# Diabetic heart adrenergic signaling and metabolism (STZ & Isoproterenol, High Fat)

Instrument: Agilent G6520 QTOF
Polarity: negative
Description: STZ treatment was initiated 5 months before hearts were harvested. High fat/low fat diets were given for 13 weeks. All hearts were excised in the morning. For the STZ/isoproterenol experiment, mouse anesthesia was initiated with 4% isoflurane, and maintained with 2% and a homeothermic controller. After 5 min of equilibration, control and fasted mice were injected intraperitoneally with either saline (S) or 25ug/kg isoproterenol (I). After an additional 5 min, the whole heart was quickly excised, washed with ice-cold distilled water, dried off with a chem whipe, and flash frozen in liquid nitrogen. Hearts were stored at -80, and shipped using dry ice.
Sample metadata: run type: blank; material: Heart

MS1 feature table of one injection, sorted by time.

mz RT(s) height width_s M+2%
819.536 2008 2.1e3 61 -
834.596 2008 1.6e3 83 -
816.546 2011 3.2e3 57 -
790.565 2011 1.4e3 90 -
232.914 2013 1.6e3 12 -
831.626 2014 1.9e3 81 -
686.524 2015 2.3e3 72 -
807.580 2015 1.7e3 60 -
810.512 2022 2.2e3 27 -
898.589 2028 1.6e3 78 -
233.032 2028 1.5e3 22 -
744.522 2029 2.0e3 79 -
743.515 2034 5.4e3 89 -
792.530 2037 1.5e3 25 -
258.906 2065 2.0e3 9 -
